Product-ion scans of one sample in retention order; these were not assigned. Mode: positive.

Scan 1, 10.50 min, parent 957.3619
957.3630/100; 700.5339/7; 675.5407/6

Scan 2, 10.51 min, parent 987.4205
987.4255/100; 969.8849/2; 929.7703/12
905.7690/20; 905.7338/20; 905.6848/2
900.7176/2; 829.7181/2; 328.3701/2
328.3516/2; 104.0745/1; 89.1193/1
89.0693/1; 88.1130/10

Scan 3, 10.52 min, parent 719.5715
719.5637/100; 717.2560/1; 702.7243/1
702.5260/1; 604.5599/1; 604.5320/4
604.5084/1; 578.5206/8; 562.6358/3
537.6196/2; 536.6130/2; 351.2287/5
184.0694/2

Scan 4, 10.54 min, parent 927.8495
910.7917/90; 654.5494/48; 653.5508/17
630.5495/15; 628.5356/100; 627.5333/48
606.5538/36; 605.5461/18; 604.5367/99
603.5311/54; 578.5198/43; 577.5145/27
537.6147/75; 536.6117/51

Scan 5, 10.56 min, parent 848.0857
760.8202/64; 760.5783/25; 663.6223/25
662.6315/36; 603.5392/20; 577.5182/54
576.5092/66; 575.5036/100; 574.4847/32
551.5052/45; 550.4951/36; 549.5084/19
549.4787/39; 548.4713/40

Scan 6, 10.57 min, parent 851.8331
834.7634/4; 606.5517/3; 580.5352/6
579.5309/3; 578.5209/100; 577.5176/74
552.5052/65; 551.5027/47; 550.4908/8
549.4879/5

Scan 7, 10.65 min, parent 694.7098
694.7055/100; 676.6998/17; 634.6538/8
606.6555/4; 579.5335/76; 379.3903/8
338.3761/2; 337.3460/6; 323.3328/5
319.3329/2; 282.3131/3; 281.2854/3

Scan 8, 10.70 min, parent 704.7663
704.7631/100; 606.5540/1; 392.2835/1
383.3653/12; 369.3590/1; 364.2609/1
341.2877/1; 340.3565/8; 340.2953/4
339.2909/2; 314.2769/1; 313.2737/2
284.2927/8; 265.2565/1

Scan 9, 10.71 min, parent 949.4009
949.3950/100; 933.8000/2; 907.7637/3
646.9448/2; 645.9631/4; 645.9358/10
644.9414/27; 643.9304/3; 613.8936/10
612.9266/2; 612.8851/14; 565.6530/5
564.6387/2; 301.1346/3

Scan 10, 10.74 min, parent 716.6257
716.6298/42; 656.6275/7; 601.5297/5
575.4949/5; 565.6371/6; 564.6490/12
378.2784/28; 369.3510/100; 339.2918/45
325.2679/3; 320.2870/5; 273.2657/3

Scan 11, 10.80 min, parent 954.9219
937.8177/6; 655.5636/3; 653.5475/7
633.5773/13; 627.5298/4; 605.5506/3
564.6428/100

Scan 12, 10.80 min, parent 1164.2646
1164.2581/100; 1146.0789/4; 1146.0369/9
1146.0004/4; 653.6822/5; 653.6611/4
651.6488/16; 650.6494/11; 633.6407/6
633.6084/6; 632.6251/12; 564.6429/92

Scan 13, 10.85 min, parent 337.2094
337.2119/58; 295.2111/4; 254.1580/5
59.0636/100

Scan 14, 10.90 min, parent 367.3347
367.3338/30; 322.3123/3; 89.1168/35
88.1137/100

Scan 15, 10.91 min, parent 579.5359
579.5352/52; 301.1415/100

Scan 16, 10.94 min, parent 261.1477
201.0623/32; 201.0283/32; 160.0332/14
160.0127/7; 159.0327/56; 159.0020/7
142.0302/20; 141.0043/66; 140.0063/13
99.9770/17; 98.9754/100; 88.1111/21
81.0713/8; 74.0959/5

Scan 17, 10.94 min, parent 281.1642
281.1667/22; 207.0922/20; 206.0874/7
151.0282/100; 150.0266/62; 149.0229/56
123.0344/3; 122.0313/4; 121.0284/3

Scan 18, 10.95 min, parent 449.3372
449.3423/100; 368.3451/2; 232.9847/2
171.1416/6; 59.0899/2; 59.0627/55

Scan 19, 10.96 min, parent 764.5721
764.5743/100; 747.7855/3; 747.7556/1
715.7336/2; 663.4691/3; 663.4380/2
623.4946/9; 442.4692/1; 424.4384/1
369.3639/1; 369.3443/2; 356.3992/3
184.0753/3; 102.1283/11

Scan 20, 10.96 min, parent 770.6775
770.6769/66; 369.3517/100

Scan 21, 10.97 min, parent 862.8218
862.8119/100; 845.7894/12; 617.5820/3
603.5270/6; 591.5700/15; 589.5500/76
577.5201/10; 575.5052/5; 565.5527/24
563.5364/55; 561.5234/8; 537.5222/3

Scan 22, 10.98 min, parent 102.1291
102.1279/100; 74.0986/7; 72.0829/2
60.0839/33; 60.0471/60; 58.0676/12
57.0732/3

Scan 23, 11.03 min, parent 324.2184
324.2145/100; 307.2057/22; 306.2553/6
289.1251/5; 279.1502/48; 263.9974/5
205.0856/34; 204.9818/9; 181.0554/13
153.0624/4; 149.0251/89; 139.0177/8
102.1296/10; 88.1124/13

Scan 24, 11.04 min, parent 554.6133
554.6146/77; 358.3944/88; 357.3913/100
357.2654/3; 356.3884/32; 339.3800/5

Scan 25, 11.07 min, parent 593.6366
591.7873/100; 341.3974/16; 340.3944/14
285.3336/12; 284.3304/11

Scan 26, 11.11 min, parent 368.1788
323.3115/9; 90.1211/8; 89.1165/49
88.1137/100

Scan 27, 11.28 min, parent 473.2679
473.2663/100; 456.3416/6; 455.9542/1
415.2713/3; 414.2810/2; 413.2733/16
413.2520/10; 412.9907/3; 393.1829/4
361.1967/6; 301.1439/3; 262.8863/3
88.1113/4; 59.0633/13

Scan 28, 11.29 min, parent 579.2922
579.2925/19; 301.1412/100

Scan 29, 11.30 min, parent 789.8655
789.8594/100; 772.5827/2; 743.7947/3
605.5342/1; 604.5417/11; 604.5147/4
603.5257/2; 185.0751/5; 184.0749/26

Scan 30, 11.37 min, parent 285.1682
285.1659/100; 268.2324/2; 268.1226/3
243.1343/5; 241.0874/2; 229.1216/3
229.1035/12; 226.9962/40; 226.0773/3
183.9502/2; 181.0184/12; 155.0309/12
88.1090/2; 55.0627/2

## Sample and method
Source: Mus musculus
Strain: C57BL/6
Treatment: control diet
Time: 24 weeks of age
Material: dorsal root ganglia
Dataset: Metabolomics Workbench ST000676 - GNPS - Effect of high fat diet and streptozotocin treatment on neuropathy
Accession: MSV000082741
